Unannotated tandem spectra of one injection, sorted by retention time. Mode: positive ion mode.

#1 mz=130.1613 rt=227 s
57.071[7.0] 67.055[1.4] 74.025[16.8] 74.097[8.8] 78.000[2.9] 84.046[8.1] 84.082[9.0] 85.066[3.6] 86.098[2.3] 87.005[20.9] 88.113[52.0] 103.056[1.9] 113.965[3.0] 130.161[100.0]

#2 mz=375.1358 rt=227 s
70.066[17.1] 72.082[18.2] 73.029[11.3] 85.030[10.5] 86.098[22.9] 97.030[10.8] 159.080[9.5] 159.094[7.9] 172.089[24.0] 216.080[15.7] 243.091[65.4] 285.102[10.7] 357.125[27.1] 375.135[100.0]

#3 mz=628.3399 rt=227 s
70.066[100.0] 72.082[17.9] 84.046[6.5] 86.098[11.4] 102.057[6.4] 127.088[19.8] 141.104[6.0] 155.084[26.2] 186.126[7.9] 187.074[5.5] 197.132[6.5] 243.137[5.8] 284.127[13.2] 415.224[73.3]

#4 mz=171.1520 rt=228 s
55.055[24.6] 72.045[100.0] 72.082[4.1] 79.055[5.4] 83.087[27.2] 89.072[87.6] 89.941[4.6] 93.071[5.0] 107.087[4.3] 111.045[4.3] 125.963[4.7] 130.968[5.7] 148.979[12.2] 171.152[97.2]

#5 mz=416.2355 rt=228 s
81.071[32.6] 84.082[25.4] 86.098[13.0] 99.045[40.8] 102.093[19.3] 103.041[17.2] 115.041[23.9] 123.119[40.2] 145.052[19.4] 159.068[35.3] 164.073[13.1] 202.110[33.3] 216.126[75.7] 416.234[100.0]

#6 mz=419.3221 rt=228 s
56.051[2.6] 57.071[52.2] 70.066[8.5] 71.087[100.0] 72.082[11.4] 85.102[47.5] 86.098[7.4] 104.138[2.8] 107.115[2.7] 110.073[3.0] 121.030[4.1] 127.150[6.9] 149.025[86.6] 167.037[2.9]

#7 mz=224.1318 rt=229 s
58.066[16.2] 60.082[9.6] 79.055[23.2] 91.056[18.5] 93.071[71.4] 95.051[4.7] 103.056[4.8] 105.046[4.8] 113.965[4.3] 119.051[9.1] 121.067[25.5] 165.057[36.6] 200.976[4.7] 224.131[100.0]

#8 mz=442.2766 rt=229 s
70.066[15.9] 72.082[77.4] 84.082[8.4] 86.098[7.5] 102.093[13.5] 107.051[72.6] 120.083[5.1] 149.062[10.5] 205.137[21.1] 206.121[89.2] 220.136[6.6] 277.195[7.5] 425.249[5.7] 442.276[100.0]

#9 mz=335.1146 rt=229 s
56.051[13.9] 61.012[27.5] 75.027[5.9] 80.050[7.7] 82.066[6.8] 87.028[7.4] 94.066[8.2] 102.057[10.7] 104.054[9.2] 133.034[19.3] 140.055[7.1] 241.104[5.8] 289.108[6.3] 335.114[100.0]

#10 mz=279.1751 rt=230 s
57.071[4.7] 67.055[6.6] 81.071[7.6] 86.098[9.2] 95.087[5.4] 120.083[100.0] 124.089[4.6] 132.104[4.0] 149.026[65.2] 173.054[4.0] 201.050[18.4] 219.060[34.9] 233.168[5.2] 279.172[6.4]

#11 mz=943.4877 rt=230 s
70.066[100.0] 72.082[20.1] 84.046[7.3] 86.098[20.4] 102.057[9.5] 127.089[29.0] 155.084[61.9] 186.126[8.3] 256.133[10.4] 284.128[51.5] 369.218[7.8] 397.214[13.0] 709.387[8.3] 730.372[49.1]

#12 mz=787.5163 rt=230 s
70.066[34.6] 72.082[49.2] 86.098[66.6] 116.072[6.1] 171.079[7.5] 175.122[9.9] 185.168[26.3] 189.090[10.4] 213.163[15.2] 217.085[10.0] 230.116[9.2] 270.151[5.3] 459.217[6.3] 787.515[100.0]

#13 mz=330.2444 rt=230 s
55.055[6.8] 70.066[10.4] 72.082[100.0] 85.030[3.1] 86.098[98.7] 101.061[2.9] 116.072[4.3] 116.109[3.2] 118.088[5.0] 124.078[13.1] 185.168[50.3] 213.163[38.9] 223.768[2.8] 231.174[11.2]

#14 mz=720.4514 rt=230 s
55.055[7.7] 70.066[28.7] 72.082[100.0] 86.098[9.4] 110.073[8.7] 120.083[22.3] 128.109[8.7] 136.078[10.7] 173.130[13.6] 175.121[10.4] 183.115[13.0] 201.126[8.2] 282.185[8.7] 720.450[79.2]

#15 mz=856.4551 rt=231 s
70.066[100.0] 72.082[24.1] 86.098[18.7] 102.056[10.7] 127.088[26.2] 155.084[62.1] 186.127[7.8] 256.133[9.6] 284.128[52.7] 397.214[17.7] 496.284[10.3] 610.329[7.1] 643.339[57.8] 709.397[6.8]

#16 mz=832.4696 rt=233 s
70.066[13.4] 72.082[54.0] 84.082[21.4] 86.098[29.3] 102.056[19.4] 130.088[9.8] 131.083[16.0] 159.079[15.0] 159.094[29.4] 169.100[22.8] 170.063[12.4] 240.137[17.5] 288.124[15.4] 832.467[100.0]

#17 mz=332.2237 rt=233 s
60.045[21.9] 69.071[8.0] 72.082[4.5] 86.098[91.0] 87.057[11.1] 93.071[3.8] 121.103[5.0] 128.109[11.6] 132.104[7.4] 139.114[4.7] 173.131[100.0] 201.126[34.5] 203.131[10.1] 259.194[8.9]

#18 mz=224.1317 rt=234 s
58.066[14.1] 60.082[6.8] 79.055[21.3] 91.056[18.2] 93.071[69.6] 95.050[5.4] 105.046[3.3] 113.965[4.2] 119.051[7.9] 121.067[24.3] 155.977[4.9] 165.057[37.2] 200.975[3.0] 224.131[100.0]

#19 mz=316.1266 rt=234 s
59.050[6.4] 102.093[2.4] 137.086[3.3] 147.070[2.8] 148.078[15.2] 150.094[4.2] 163.101[2.2] 176.110[9.8] 188.110[5.2] 192.141[13.3] 204.105[2.3] 216.141[13.1] 234.152[100.0] 316.126[9.1]

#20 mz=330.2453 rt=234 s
55.055[6.4] 70.066[2.9] 72.082[100.0] 81.071[2.4] 84.082[3.3] 86.098[24.8] 116.109[10.3] 123.119[3.5] 171.152[24.2] 185.168[10.7] 199.147[23.1] 213.163[9.6] 231.174[4.7]

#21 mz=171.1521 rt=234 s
55.055[26.3] 72.045[92.6] 72.082[4.3] 81.071[6.3] 83.087[27.1] 86.097[4.5] 89.072[79.2] 89.941[6.6] 100.113[4.4] 107.087[5.3] 111.082[6.4] 125.098[6.7] 148.979[11.2] 171.152[100.0]

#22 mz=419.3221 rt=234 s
57.071[42.5] 70.066[4.2] 71.087[100.0] 72.082[8.5] 84.045[2.5] 84.082[2.8] 85.102[50.7] 86.098[9.4] 121.030[3.6] 126.024[3.4] 127.150[11.1] 146.829[3.0] 149.026[97.5] 180.861[2.6]

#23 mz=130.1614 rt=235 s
57.071[7.1] 74.025[16.8] 74.098[7.1] 78.000[2.8] 84.046[7.0] 84.082[8.6] 85.066[2.9] 86.098[1.5] 87.005[21.8] 88.113[55.1] 96.011[1.4] 103.056[1.4] 113.965[2.8] 130.161[100.0]

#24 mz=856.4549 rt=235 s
70.066[100.0] 72.082[25.7] 86.098[22.0] 102.056[10.6] 127.089[26.4] 141.104[7.3] 155.084[57.3] 186.126[8.3] 256.133[9.8] 284.128[55.5] 397.214[18.0] 496.283[7.8] 643.339[52.8] 856.451[6.6]

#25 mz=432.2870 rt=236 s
70.066[8.9] 72.082[8.0] 86.098[27.1] 87.045[5.4] 89.061[100.0] 120.082[4.4] 133.088[54.5] 157.078[6.1] 159.095[4.9] 164.073[4.4] 177.115[26.9] 221.142[5.9] 232.100[4.8] 415.260[35.2]

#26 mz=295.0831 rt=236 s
57.071[1.4] 58.996[39.0] 84.082[2.2] 86.007[6.7] 86.991[21.4] 100.023[1.6] 108.013[28.9] 113.031[1.4] 126.024[67.9] 130.034[1.8] 142.071[16.2] 193.997[6.1] 212.008[40.6] 295.082[100.0]

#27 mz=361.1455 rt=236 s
70.066[35.6] 72.082[26.2] 86.098[49.1] 120.083[31.0] 200.098[24.0] 213.106[34.1] 227.120[25.1] 234.152[95.9] 255.116[55.1] 273.128[100.0] 283.112[45.2] 301.123[47.0] 333.149[35.8] 361.146[94.0]

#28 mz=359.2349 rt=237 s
69.071[7.6] 70.066[6.9] 72.082[8.6] 84.046[4.5] 86.098[100.0] 96.082[5.0] 116.072[6.9] 120.082[4.9] 141.104[14.4] 155.120[12.5] 183.115[9.9] 200.142[49.7] 228.138[22.6] 242.155[7.3]

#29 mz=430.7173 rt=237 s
56.051[4.5] 70.066[23.9] 72.082[13.9] 84.046[8.7] 86.098[100.0] 87.101[5.0] 102.056[6.0] 110.073[6.5] 116.072[9.0] 130.067[10.1] 157.079[21.1] 164.073[4.5] 203.085[28.0] 313.171[7.3]

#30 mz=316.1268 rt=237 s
59.050[6.8] 81.071[4.9] 86.098[18.1] 102.093[17.2] 148.078[17.0] 150.093[3.5] 157.136[7.7] 176.110[10.2] 188.110[5.1] 192.141[13.2] 203.130[3.5] 216.142[13.5] 234.152[100.0] 316.126[7.7]

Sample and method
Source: Mus musculus
MS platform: Q Exactive
Study: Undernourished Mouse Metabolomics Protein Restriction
